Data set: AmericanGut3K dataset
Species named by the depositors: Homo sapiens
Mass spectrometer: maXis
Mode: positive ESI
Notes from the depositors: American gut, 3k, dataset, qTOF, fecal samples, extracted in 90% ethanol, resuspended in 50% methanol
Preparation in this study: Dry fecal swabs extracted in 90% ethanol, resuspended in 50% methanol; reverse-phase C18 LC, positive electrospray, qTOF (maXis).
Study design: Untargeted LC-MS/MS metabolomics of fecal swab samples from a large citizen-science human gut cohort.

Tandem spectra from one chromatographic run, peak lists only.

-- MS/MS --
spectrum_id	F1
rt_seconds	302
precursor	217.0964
mz|Relative
84.9959|9
86.0001|6
133.9309|6
140.1745|6
144.9065|14
147.0800|6
152.1298|8
162.0911|16
167.0747|9
176.1038|7
181.0399|16
183.0999|6
184.1118|46
185.1110|15
194.7948|6
195.2216|7
195.2514|6
196.1115|7
197.0587|6
199.0601|8
203.7617|8
204.0625|26
206.0630|22
207.0002|6
208.0383|7
212.1108|22
213.1077|14
215.0697|100

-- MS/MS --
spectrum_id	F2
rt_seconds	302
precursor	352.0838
mz|Relative
184.1117|32
212.1062|17
268.0975|95
269.0981|8
280.0616|20
298.0741|28
299.0750|5
305.0754|6
314.0848|27
316.0839|31
317.0817|4
319.0961|12
328.1023|39
333.1117|63
334.0985|13
342.1183|100

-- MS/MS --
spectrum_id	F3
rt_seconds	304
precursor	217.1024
mz|Relative
74.9342|13
84.9958|16
103.0083|26
117.0699|14
134.0600|9
158.0181|9
162.0948|19
167.0663|19
168.0787|11
181.0941|9
184.1115|30
185.0663|14
185.1106|10
189.1139|11
190.0463|20
190.0854|12
192.0949|16
200.1065|13
204.0666|100
206.0586|36
212.1042|38
213.1106|15
215.0690|97
217.1036|71

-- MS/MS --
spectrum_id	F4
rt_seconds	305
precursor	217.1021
mz|Relative
85.9845|12
91.0524|10
132.1037|15
135.0049|10
184.1083|21
199.1477|12
203.0973|13
204.0629|10
213.1011|16
215.0743|37
217.1032|100

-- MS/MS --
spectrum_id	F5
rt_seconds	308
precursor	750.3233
mz|Relative
326.1549|6
336.0444|4
336.1196|100
337.1230|27
361.0093|5
437.1909|30
438.1928|14

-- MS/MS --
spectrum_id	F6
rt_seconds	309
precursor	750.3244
mz|Relative
336.1200|100
337.1262|16
338.1238|4
437.1931|29
438.1918|8

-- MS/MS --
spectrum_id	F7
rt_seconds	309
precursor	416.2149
mz|Relative
119.0855|100
120.0871|19
135.0813|8
136.0846|8
147.0633|6
281.1375|10

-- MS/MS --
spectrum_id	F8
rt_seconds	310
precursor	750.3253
mz|Relative
119.0872|5
336.0764|8
336.1189|100
337.1230|27
338.1252|6
437.1903|45
438.1937|14

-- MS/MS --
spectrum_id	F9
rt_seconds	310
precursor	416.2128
mz|Relative
119.0848|100
120.0877|19
135.0793|12
281.1357|5

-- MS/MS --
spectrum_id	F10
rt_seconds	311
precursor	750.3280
mz|Relative
309.0722|4
336.1210|100
337.1262|32
338.1223|5
437.1912|47
438.1944|20
461.0664|4
691.0917|4

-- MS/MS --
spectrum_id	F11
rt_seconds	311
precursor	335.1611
mz|Relative
117.0697|74
130.9909|87
137.0948|61
139.0722|61
187.1329|45
198.1241|53
200.0316|71
225.1852|87
246.9550|76
247.8263|100
249.1427|84
257.1810|55
277.1114|87
279.2298|42
308.0589|42
311.7945|63
312.0913|58
312.9952|61
314.0784|61
318.8887|50

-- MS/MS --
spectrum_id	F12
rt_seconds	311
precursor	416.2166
mz|Relative
107.0828|7
119.0843|100
120.0883|25
133.0640|5
135.0811|22
152.9487|4
243.0911|6
279.2300|4
310.0121|4
341.0241|4
355.2045|4
416.2155|6

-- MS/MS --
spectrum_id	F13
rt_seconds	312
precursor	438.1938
mz|Relative
177.1128|10
180.1738|12
221.0576|18
224.8973|8
235.9622|8
274.9688|10
294.9981|7
319.1699|13
362.9232|10
375.0325|8
417.1191|10
438.1999|100

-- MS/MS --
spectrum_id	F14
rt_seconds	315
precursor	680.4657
mz|Relative
115.0732|9
287.1617|5
315.2054|6
354.1197|6
356.9830|6
383.9984|6
401.0406|7
431.1315|8
479.1071|6
505.3146|5
508.8011|5
563.3805|4
573.0529|5
593.9555|4
617.0405|5
632.4833|4
633.0372|5
637.9276|7
652.0147|5
661.0061|4
666.2948|9
680.4669|100

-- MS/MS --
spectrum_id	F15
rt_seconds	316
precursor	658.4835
mz|Relative
99.0815|8
117.0898|100
131.0508|7
167.1622|10
175.1116|14
175.1333|7
185.8843|13
191.1255|10
192.9570|8
202.0236|7
213.0347|9
233.1857|11
241.0081|11
260.1265|10
261.1328|7
291.2201|10
306.8391|10
309.0304|7
324.9317|6
335.2122|8
339.2218|10
374.9462|9
427.1176|7
459.1726|6
465.3518|16
538.9528|8
600.9059|8
616.0087|7

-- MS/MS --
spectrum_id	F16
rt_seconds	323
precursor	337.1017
mz|Relative
79.0183|8
220.0881|5
254.8887|5
291.0911|7
297.7140|4
308.0865|8
314.6844|6
321.2264|5
335.1620|100
337.1049|89

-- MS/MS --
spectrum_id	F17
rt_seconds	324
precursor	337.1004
mz|Relative
141.9579|19
147.0820|15
147.9932|14
213.0802|12
242.9377|11
248.1309|12
266.8956|14
277.1566|14
281.2393|14
295.0867|15
304.1812|12
335.1170|13
335.1608|100
335.2159|12

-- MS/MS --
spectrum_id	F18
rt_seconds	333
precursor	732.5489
mz|Relative
188.0526|11
216.0860|13
233.1536|16
233.1777|12
292.2242|12
310.2394|15
336.1278|12
378.2609|10
379.2372|14
407.2852|21
425.3078|13
438.1937|11
446.3618|11
508.1069|11
510.9645|10
523.4119|26
577.4134|12
594.6698|11
612.9594|12
645.1299|15
655.7490|10
689.0144|10
693.4169|11
702.0851|11
715.5113|20
716.5319|13
729.3959|15
732.5529|100

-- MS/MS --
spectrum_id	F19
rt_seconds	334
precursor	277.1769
mz|Relative
91.0537|23
117.0712|31
119.0456|40
165.0494|31
179.0863|26
189.0713|23
192.0984|50
203.1021|27
205.0986|34
233.1303|100
259.1754|28
261.1116|20
261.2042|23
267.1239|44
275.2745|63

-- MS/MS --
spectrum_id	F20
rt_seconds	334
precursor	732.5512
mz|Relative
110.9951|16
117.0877|25
119.9601|21
131.0801|17
175.1342|33
196.9026|14
231.1490|16
233.1709|18
349.2658|17
371.2360|15
414.1522|19
481.0588|16
483.0017|10
583.0645|15
596.8718|13
606.9732|9
643.1344|10
689.0021|13
715.4855|12
715.5272|9
716.5237|19
732.5511|100

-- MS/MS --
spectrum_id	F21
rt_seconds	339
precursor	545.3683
mz|Relative
126.9886|8
142.9496|8
264.9894|8
269.1944|10
323.1482|7
354.8740|7
371.1667|7
447.2256|8
456.0443|11
479.7796|11
484.0016|5
485.0319|15
493.1501|6
495.1542|6
501.0522|6
503.2034|7
503.3184|7
511.0071|11
524.0258|9
543.2613|9
545.3723|100

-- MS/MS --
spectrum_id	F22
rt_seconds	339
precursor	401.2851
mz|Relative
186.9596|7
191.0883|7
195.0865|11
203.0383|9
224.0042|6
233.0309|5
260.0418|7
289.0150|9
319.0516|8
354.9039|7
355.1945|8
357.9987|6
366.9969|17
380.8668|7
398.8017|6
399.2721|13
401.2859|100

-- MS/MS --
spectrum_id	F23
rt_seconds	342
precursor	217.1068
mz|Relative
117.0679|7
118.9354|7
129.0682|10
130.0727|9
133.9297|20
133.9637|10
152.9879|13
198.1853|6
217.1054|100

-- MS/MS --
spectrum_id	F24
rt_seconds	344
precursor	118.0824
mz|Relative
86.6762|12
118.0848|100

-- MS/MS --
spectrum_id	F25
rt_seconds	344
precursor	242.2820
mz|Relative
78.9680|5
85.1008|11
97.1078|5
119.0840|3
154.9388|3
175.9668|5
207.9642|4
242.2833|100

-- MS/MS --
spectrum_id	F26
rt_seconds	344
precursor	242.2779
mz|Relative
85.1002|100
99.9935|38
159.9455|37
160.9140|27
215.8844|39
225.8849|31

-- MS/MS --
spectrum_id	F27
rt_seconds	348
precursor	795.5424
mz|Relative
87.0805|4
87.9537|2
176.1375|2
252.9569|4
301.8717|3
365.7693|3
383.1682|3
396.2198|2
398.9973|3
411.2189|2
439.7666|4
489.1391|2
526.9343|3
580.8076|3
645.0079|3
648.9840|5
665.0336|4
710.7473|4
728.9500|4
729.9890|3
738.4892|6
746.9984|4
760.0055|2
771.9357|3
791.5829|6
792.5767|5
793.5997|5
795.5486|100

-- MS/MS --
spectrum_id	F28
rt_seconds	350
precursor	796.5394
mz|Relative
117.0347|8
234.9842|6
236.1548|5
254.1252|9
316.1490|8
367.2452|7
400.0376|5
414.9797|7
465.2678|10
468.3347|7
468.7083|7
507.0393|5
518.1090|6
597.0505|10
738.5027|5
755.0341|5
777.2985|5
794.4233|5
794.8287|5
796.5478|100

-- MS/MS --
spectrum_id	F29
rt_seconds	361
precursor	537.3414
mz|Relative
84.0806|7
156.0737|4
206.1422|13
212.0457|7
246.1135|7
256.2588|7
286.1528|5
293.0086|5
311.2217|6
415.0749|9
432.9378|5
435.0079|5
437.7621|5
444.8605|6
480.4962|5
482.5408|9
488.7095|6
490.0202|9
517.1849|5
518.8120|5
521.2900|7
537.3404|100

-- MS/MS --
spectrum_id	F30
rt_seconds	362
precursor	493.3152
mz|Relative
123.0753|8
143.1046|8
165.0868|9
169.1188|7
171.1139|6
259.0710|8
259.1078|6
288.1680|6
435.9724|8
459.5233|11
470.8661|6
473.3465|13
482.5669|8
490.0485|5
491.2983|6
491.3367|6
493.3148|100

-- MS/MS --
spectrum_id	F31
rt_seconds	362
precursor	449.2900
mz|Relative
214.2426|8
267.2315|5
294.0379|7
321.2509|10
366.7944|6
406.9766|7
428.1112|7
447.2933|13
449.2838|100

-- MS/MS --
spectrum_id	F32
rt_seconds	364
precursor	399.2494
mz|Relative
74.9322|10
98.9837|18
101.0929|61
128.0555|7
133.9689|10
146.0300|6
191.8074|8
199.0347|10
199.0719|100
219.1402|6
225.0900|11
234.9483|5
271.1450|8
299.1590|74
300.1191|7
300.1587|31
316.7956|7
336.1593|9
339.1426|8
362.0232|8
366.9710|12
377.0071|9
377.9940|10
383.2899|6
391.6705|16
397.2818|17
397.3333|10
399.2532|96

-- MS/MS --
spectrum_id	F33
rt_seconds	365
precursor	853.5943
mz|Relative
132.0902|4
169.0090|4
169.0847|4
173.1348|7
233.1711|6
240.9063|4
245.1495|5
274.0191|5
327.1972|4
361.9636|4
389.2272|4
421.2190|4
421.2467|5
568.3669|4
623.0136|7
656.3751|3
713.2614|3
749.9155|4
753.4493|6
808.0076|3
814.0591|6
832.5803|5
850.6403|8
853.5878|100

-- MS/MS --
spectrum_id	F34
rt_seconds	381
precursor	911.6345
mz|Relative
89.0555|7
118.9152|6
495.1806|6
543.3115|5
641.1761|7
644.0045|5
647.0369|5
725.0197|6
754.4793|5
770.0594|6
795.5373|5
875.2129|7
902.3354|9
907.6700|6
911.6308|100

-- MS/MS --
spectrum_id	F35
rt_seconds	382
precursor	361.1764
mz|Relative
131.9579|7
219.1750|9
269.1537|7
272.1007|5
327.2571|6
339.2154|6
358.3673|7
361.1758|100

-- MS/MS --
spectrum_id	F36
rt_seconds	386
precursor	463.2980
mz|Relative
165.0896|9
175.1456|6
186.1208|9
195.0169|10
197.1817|5
199.1259|8
227.2055|4
233.0365|6
233.1738|4
276.9253|5
303.1799|6
322.1679|6
328.2784|5
328.8314|5
343.2245|4
398.9613|4
402.2250|4
424.9846|5
426.7181|6
439.1848|5
457.8833|6
461.2990|7
461.3496|5
463.3047|100

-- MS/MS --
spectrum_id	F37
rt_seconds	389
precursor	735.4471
mz|Relative
99.0758|7
168.0783|6
241.2452|6
243.2816|5
375.2504|7
402.1454|5
429.2017|5
436.3447|7
470.4023|4
482.5469|9
595.1393|5
625.3877|9
626.8604|5
643.4454|9
644.0027|4
689.4594|15
690.4442|5
691.4540|4
695.0468|4
697.9154|6
731.5375|9
732.5045|14
733.2930|4
735.4528|100

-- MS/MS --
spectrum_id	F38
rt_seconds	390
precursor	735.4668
mz|Relative
85.0648|41
143.0739|50
183.1007|68
202.0389|54
247.1985|36
268.9404|32
303.0432|57
332.8440|29
361.1762|38
378.3779|55
397.2397|70
408.2092|57
459.1577|80
487.3582|41
491.9012|61
495.0192|45
529.2686|57
546.7096|34
631.3837|79
646.8193|57
649.0067|39
667.8802|57
689.4313|43
690.4468|57
692.0367|38
731.8931|52
732.4880|100
733.0829|54

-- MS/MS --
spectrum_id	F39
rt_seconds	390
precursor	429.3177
mz|Relative
161.0913|9
164.9350|14
167.1783|5
321.1135|6
368.2323|7
371.1903|9
379.1429|6
389.0381|5
393.2069|5
415.2556|6
427.2708|5
427.3017|8
429.3149|100

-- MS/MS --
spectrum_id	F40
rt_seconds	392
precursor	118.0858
mz|Relative
117.0711|17
118.0847|100

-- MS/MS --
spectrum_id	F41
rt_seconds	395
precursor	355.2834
mz|Relative
75.0250|9
77.0105|10
79.0198|13
80.9504|12
89.0431|9
93.0400|14
95.0841|10
129.0713|10
131.0908|18
133.0600|6
147.0971|6
203.0574|9
257.1267|10
277.1153|10
296.1063|6
299.2001|8
311.8876|7
313.2876|12
315.2787|7
331.3024|63
332.3089|20
353.2186|5
355.2787|100

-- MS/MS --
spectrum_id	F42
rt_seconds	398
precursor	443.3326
mz|Relative
164.9240|7
266.9722|6
295.1876|5
326.1859|5
440.3986|6
443.3352|100

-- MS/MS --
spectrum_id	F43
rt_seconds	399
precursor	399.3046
mz|Relative
104.1063|8
131.9725|5
221.9756|10
259.9595|10
321.1973|9
357.2183|7
369.9982|7
377.0171|13
377.9991|10
379.2920|10
380.3530|9
383.1966|9
399.3096|100

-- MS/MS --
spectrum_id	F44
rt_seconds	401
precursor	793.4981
mz|Relative
87.0456|9
169.0233|7
229.9579|9
314.1995|6
342.8994|9
380.1540|6
384.2548|8
457.2611|10
467.1631|9
468.7869|7
488.1472|7
493.1075|9
494.7847|10
547.5715|8
572.7991|8
643.3852|7
690.4860|7
691.4655|7
728.9466|6
748.4999|12
752.0311|11
757.0730|7
772.9912|8
786.2267|12
789.4884|7
790.6136|10
791.5629|14
793.4883|100

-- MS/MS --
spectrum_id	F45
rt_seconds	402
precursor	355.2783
mz|Relative
89.0584|7
95.0131|6
99.0636|8
145.1020|8
147.0836|5
230.1538|14
256.7774|6
293.2820|5
297.2808|8
313.2904|8
331.3014|39
332.3199|7
349.2997|7
355.2806|100

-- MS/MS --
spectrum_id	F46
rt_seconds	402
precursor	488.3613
mz|Relative
336.9038|12
433.8261|15
486.2703|14
486.3892|20
488.3611|100

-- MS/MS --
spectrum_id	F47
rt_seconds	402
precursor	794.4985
mz|Relative
209.0540|34
256.1292|19
302.1061|28
311.1613|24
332.9696|24
360.1341|24
407.2157|14
457.2854|18
486.9796|18
512.9694|28
519.2734|19
550.7238|15
592.9872|21
601.4023|20
620.7355|19
644.8203|26
734.9270|20
737.2709|21
737.4329|24
746.3203|15
747.4859|45
748.4406|14
749.4968|43
750.5036|16
790.5318|27
791.1054|15
792.9847|19
794.5032|100

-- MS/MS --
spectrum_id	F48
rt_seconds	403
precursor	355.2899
mz|Relative
75.0267|100
78.9994|28
97.0486|80
99.1104|38
111.0599|35
113.0818|45
122.0579|49
129.0585|34
147.0830|37
150.0561|39
164.9254|59
198.0495|27
215.0617|28
229.0845|39
230.1419|35
279.0935|25
291.2727|28
331.3052|92
332.3071|45
349.3067|25

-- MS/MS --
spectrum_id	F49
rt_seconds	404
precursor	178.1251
mz|Relative
91.0518|4
93.0599|7
117.0632|5
119.0500|24
119.9608|6
178.1222|100

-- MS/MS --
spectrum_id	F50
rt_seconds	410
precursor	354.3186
mz|Relative
77.0052|25
85.1018|18
99.0622|26
102.9995|14
103.0581|21
127.0915|21
131.0914|24
135.0776|20
219.9311|16
295.2594|22
313.2952|61
317.2892|18
331.3036|100
349.3166|24
354.3174|25

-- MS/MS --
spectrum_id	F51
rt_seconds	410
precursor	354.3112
mz|Relative
75.0249|56
77.0053|59
93.0742|46
99.0633|74
101.0402|61
113.9663|54
135.0797|39
145.1032|30
194.0744|65
229.1048|44
242.8738|41
244.8869|37
260.8380|39
266.0661|37
273.2248|35
275.1634|37
313.2922|81
317.1935|30
331.3040|100
349.3161|63
350.3303|50
354.3165|59
